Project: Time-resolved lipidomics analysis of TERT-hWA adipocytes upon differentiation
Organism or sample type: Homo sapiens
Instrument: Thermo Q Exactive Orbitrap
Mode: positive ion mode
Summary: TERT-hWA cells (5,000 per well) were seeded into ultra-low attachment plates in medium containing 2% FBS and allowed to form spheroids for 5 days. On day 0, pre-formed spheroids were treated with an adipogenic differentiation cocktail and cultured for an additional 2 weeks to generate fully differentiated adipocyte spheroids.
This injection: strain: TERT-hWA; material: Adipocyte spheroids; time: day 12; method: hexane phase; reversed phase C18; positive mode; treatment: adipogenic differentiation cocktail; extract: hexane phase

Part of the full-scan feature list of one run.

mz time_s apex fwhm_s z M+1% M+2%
420.3327 208 2.2e5 11 - - -
378.3217 208 9.4e4 13 - - -
448.3642 208 8.9e4 11 - - -
500.3953 208 6.1e4 11 - - -
254.2482 208 4.3e4 11 - - -
338.2539 208 2.2e4 37 - - -
281.1736 208 2.0e4 88 - - -
440.3863 208 1.9e4 16 - - -
324.8084 208 1.9e4 61 - - -
348.8777 208 1.7e4 24 - - -
293.2107 208 1.6e4 29 - - -
492.3329 210 7.9e4 11 - - -
446.3484 210 7.5e4 11 - - -
429.2625 210 6.3e4 27 - - -
659.5141 210 2.6e4 53 - - -
430.3898 210 2.4e4 56 - - -
372.3108 210 1.9e4 13 - - -
300.2783 210 1.8e4 11 - - -
565.3538 210 1.5e4 19 - - -
682.3638 213 6.3e4 86 1 46 -
346.8805 213 5.2e4 272 - - -
453.3415 213 2.9e4 104 - - -
272.1495 213 2.0e4 78 - - -
418.8099 213 1.9e4 86 - - -
427.2460 213 1.8e4 43 - - -
283.1905 213 1.7e4 27 - - -
332.2798 216 2.9e5 11 1 18 -
337.2351 216 1.9e5 11 - - -
333.3001 216 1.1e5 59 1 16 -
456.2303 216 9.4e4 137 1 31 -
346.2954 216 2.7e4 19 - - -
269.0746 216 2.7e4 88 - - -
364.8505 216 1.8e4 21 - - -
428.3376 218 3.8e5 11 1 23 -
380.2799 218 2.7e5 11 1 29 -
335.2218 218 1.9e5 11 - - -
456.3688 218 1.0e5 11 - - -
375.1958 218 8.9e4 11 - - -
357.2039 218 7.8e4 11 - - -
368.2799 218 6.0e4 16 - - -
411.1724 218 4.8e4 80 - - -
396.3116 218 3.7e4 11 - - -
344.3162 218 2.8e4 169 - - -
287.2374 218 2.4e4 11 - - -
375.0668 218 2.1e4 140 - - -
282.1915 218 2.0e4 70 - - -
481.3572 218 1.9e4 19 - - -
480.4260 218 1.7e4 16 - - -
334.2952 221 4.0e4 54 - - -
362.3268 221 2.5e4 19 - - -
484.8013 221 2.5e4 48 - - -
560.8725 221 1.8e4 35 - - -
291.8718 221 1.6e4 21 - - -
558.8572 221 1.5e4 19 - - -
476.3174 224 1.0e5 11 - - -
347.3157 224 2.2e4 37 - - -
365.8159 224 2.2e4 24 - - -
436.2619 224 2.1e4 11 - - -
423.3878 224 2.1e4 13 - - -
576.8445 224 1.8e4 27 - - -
402.3008 224 1.8e4 11 - - -
716.5530 226 4.2e4 11 - - -
458.3481 226 3.4e4 11 - - -
385.2354 226 2.6e4 32 - - -
373.0698 226 2.5e4 129 - - -
278.2693 226 1.9e4 11 - - -
672.5264 232 8.7e4 16 - - -
372.8822 232 8.6e4 319 - - -
311.2947 232 4.1e4 145 - - -
285.2214 232 3.2e4 62 - - -
477.2432 234 2.9e5 8 - - -
446.3477 234 2.9e5 11 1 33 -
384.3113 234 2.2e5 11 - - -
488.3956 234 2.1e5 8 - - -
474.3788 234 2.1e5 8 - - -
467.2158 234 1.5e5 8 - - -
475.3745 234 1.2e5 8 - - -
474.3428 234 1.2e5 11 - - -
412.3427 234 1.1e5 13 - - -
422.3846 234 1.0e5 150 - - -
290.2846 234 8.8e4 13 - - -
571.4616 234 8.0e4 110 - - -
387.2736 234 7.4e4 11 - - -
406.3524 234 6.8e4 13 - - -
370.1281 234 5.8e4 13 - - -
362.8533 234 5.6e4 269 - - -
508.8575 234 5.4e4 209 - - -
269.1749 234 5.4e4 21 - - -
303.2319 234 4.4e4 21 - - -
270.2794 237 1.7e5 16 - - -
378.3581 237 1.4e5 169 1 33 -
628.4997 237 1.3e5 19 1 32 -
288.9222 237 1.3e5 378 - - -
304.8946 237 1.1e5 287 - - -
290.8668 237 1.1e5 546 - - -
377.3266 237 7.1e4 80 - - -
654.3327 237 6.1e4 48 - - -
398.3997 237 5.6e4 16 - - -
466.4110 237 5.4e4 110 - - -
422.2903 237 5.1e4 266 - - -
